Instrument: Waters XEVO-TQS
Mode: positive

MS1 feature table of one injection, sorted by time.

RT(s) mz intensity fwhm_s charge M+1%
915 361.851 4.6e6 26 - -
915 362.363 4.5e6 23 - -
915 268.079 4.3e6 23 - -
915 161.953 3.8e6 55 - -
915 362.427 3.8e6 17 - -
915 250.924 2.7e6 52 - -
915 250.988 2.6e6 52 - -
915 358.330 2.5e6 45 - -
915 374.140 2.0e6 23 - -
915 252.525 1.9e6 77 - -
915 326.070 1.8e6 20 - -
915 326.198 1.6e6 17 - -
919 180.899 4.4e6 30 - -
919 267.887 4.1e6 80 - -
919 118.363 4.0e6 26 - -
919 457.927 3.9e6 23 - -
919 161.825 3.7e6 52 - -
919 250.860 3.0e6 55 - -
919 268.271 2.9e6 20 - -
919 180.579 2.5e6 39 - -
919 250.412 2.5e6 49 - -
919 338.040 2.3e6 45 - -
919 117.531 2.3e6 52 - -
919 164.001 2.3e6 33 - -
919 251.053 2.3e6 55 - -
919 388.030 2.2e6 26 - -
919 161.505 2.0e6 45 - -
919 359.227 1.9e6 26 - -
919 339.384 1.8e6 20 - -
919 163.809 1.7e6 52 - -
919 146.911 1.7e6 26 - -
923 458.567 4.7e6 14 - -
923 178.659 4.5e6 58 - -
923 179.235 4.0e6 58 - -
923 161.697 4.0e6 36 - -
923 457.799 3.6e6 20 - -
923 457.863 3.6e6 23 - -
923 269.743 3.5e6 80 - -
923 459.207 3.0e6 20 - -
923 252.717 2.9e6 52 - -
923 338.296 2.9e6 36 - -
923 338.232 2.7e6 36 - -
923 179.299 2.7e6 77 - -
923 458.695 2.6e6 14 - -
923 252.909 2.6e6 64 - -
923 338.360 2.6e6 33 - -
923 252.845 2.3e6 52 - -
923 179.363 2.3e6 42 - -
923 337.848 2.1e6 45 - -
923 163.937 2.0e6 45 - -
923 180.515 1.8e6 30 - -
923 367.996 1.7e6 61 - -
923 314.229 1.6e6 20 - -
923 458.759 1.5e6 14 - -
923 314.165 1.4e6 23 - -
923 146.719 1.2e6 26 - -
926 178.595 4.4e6 36 - -
926 486.155 4.0e6 9 - -
926 161.761 3.9e6 49 - -
926 337.784 3.6e6 26 - -
926 486.539 3.5e6 16 - -
926 162.081 3.4e6 45 - -
926 486.027 3.2e6 13 - -
926 486.283 3.2e6 19 - -
926 485.835 3.0e6 13 - -
926 178.531 3.0e6 80 - -
926 337.976 2.8e6 39 - -
926 145.183 2.7e6 42 - -
926 163.873 2.2e6 33 - -
926 337.912 2.2e6 39 - -
926 338.424 2.0e6 52 - -
926 181.283 2.0e6 39 - -
926 313.717 1.9e6 61 - -
926 164.129 1.8e6 49 - -
926 486.731 1.8e6 16 - -
926 367.932 1.8e6 54 - -
926 339.768 1.4e6 39 - -
926 270.255 1.3e6 58 - -
929 486.347 4.6e6 20 - -
929 514.319 4.0e6 19 - -
929 513.935 4.0e6 16 - -
929 486.475 3.5e6 22 - -
929 514.639 3.3e6 19 - -
929 514.895 2.6e6 16 - -
929 368.316 2.3e6 25 - -
929 340.024 2.2e6 45 - -
929 341.624 1.8e6 51 - -
929 252.461 1.7e6 55 - -
929 782.513 1.4e6 16 - -
932 514.511 4.2e6 16 - -
932 514.127 4.0e6 19 - -
932 514.191 3.9e6 22 - -
932 269.999 3.8e6 71 - -
932 513.999 3.7e6 16 - -
932 269.423 3.2e6 71 - -
932 514.703 3.0e6 16 - -
932 514.959 2.5e6 19 - -
932 251.117 2.5e6 68 - -
932 515.151 2.4e6 16 - -
932 515.535 2.0e6 16 - -
932 515.471 1.9e6 22 - -
932 250.476 1.9e6 74 - -
932 271.727 1.9e6 32 - -
932 341.816 1.8e6 58 - -
932 341.688 1.8e6 45 - -
932 515.343 1.7e6 13 - -
932 162.273 1.6e6 45 - -
932 339.896 1.6e6 64 - -
932 339.832 1.5e6 41 - -
932 341.432 1.4e6 41 - -
936 514.383 3.9e6 22 - -
936 515.407 2.1e6 16 - -
936 515.215 2.0e6 25 - -
936 763.247 1.7e6 13 - -
936 342.072 1.7e6 19 - -
936 515.279 1.6e6 13 - -
936 356.794 1.6e6 47 - -
936 421.827 1.4e6 83 - -
936 754.094 1.1e6 13 - -
939 269.871 4.1e6 68 - -
939 269.807 3.8e6 93 - -
939 250.732 3.2e6 74 - -
939 270.191 3.0e6 74 - -
939 164.193 1.8e6 16 - -
939 342.008 1.6e6 55 - -
942 267.439 4.0e6 54 - -
942 270.127 3.2e6 77 - -
942 313.397 2.0e6 47 - -
942 341.560 1.7e6 25 - -
942 421.763 1.5e6 28 - -
942 394.751 1.1e6 22 - -
945 269.935 4.1e6 68 - -
945 267.631 4.0e6 80 - -
945 269.679 3.9e6 77 - -
945 358.394 2.6e6 87 - -
945 341.880 2.1e6 55 - -
945 356.666 2.1e6 54 - -
945 428.868 1.8e6 44 - -
945 356.474 1.8e6 55 - -
945 163.681 1.7e6 68 - -
945 313.461 1.6e6 41 - -
945 796.019 1.6e6 19 - -
945 367.100 1.4e6 22 - -
945 367.164 1.4e6 19 - -
948 267.823 4.5e6 64 - -
948 267.695 4.4e6 64 - -
948 270.063 4.4e6 71 - -
948 267.759 4.4e6 99 - -
948 313.525 2.3e6 38 - -
948 421.635 1.8e6 28 - -
948 339.960 1.6e6 42 - -
948 271.791 1.6e6 35 - -
948 366.651 1.3e6 28 - -
948 340.216 1.2e6 22 - -
951 271.983 1.7e6 25 - -
951 402.304 1.2e6 19 - -
951 311.604 1.2e6 22 - -
951 343.673 1.2e6 22 - -
951 428.932 1.1e6 16 - -
955 269.551 3.6e6 80 - -
955 267.503 3.2e6 68 - -
955 313.781 2.4e6 58 - -
955 271.855 1.8e6 19 - -
961 313.589 2.1e6 58 - -
961 268.271 1.3e6 22 - -
964 267.375 2.5e6 71 - -
964 794.227 1.9e6 13 - -
964 422.019 1.5e6 47 - -
964 267.311 1.1e6 28 - -
967 357.114 2.5e6 28 - -
977 550.163 3.3e6 41 - -
977 797.683 2.7e6 13 - -
977 550.803 2.1e6 22 - -
980 796.403 4.0e6 25 - -
980 796.595 3.8e6 28 - -
980 358.714 3.8e6 140 - -
980 550.099 2.3e6 25 - -
983 810.549 4.9e6 19 - -
983 796.531 4.5e6 19 - -
983 796.467 4.4e6 22 - -
983 796.339 4.2e6 19 - -
983 811.445 3.9e6 13 - -
983 550.995 3.8e6 22 - -
983 796.147 3.7e6 25 - -
983 822.391 3.3e6 13 - -
983 796.723 3.3e6 16 - -
983 550.931 3.3e6 28 - -
983 809.973 2.8e6 22 - -
983 797.171 2.8e6 13 - -
986 810.741 4.7e6 13 - -
986 810.613 4.6e6 25 - -
986 810.165 4.3e6 19 - -
986 359.163 4.0e6 32 - -
986 810.805 4.0e6 22 - -
986 823.991 3.7e6 13 - -
986 121.628 3.4e6 32 - -
986 824.887 3.4e6 13 - -
986 550.867 3.2e6 19 - -
986 825.335 3.2e6 28 - -
986 313.845 3.2e6 38 - -
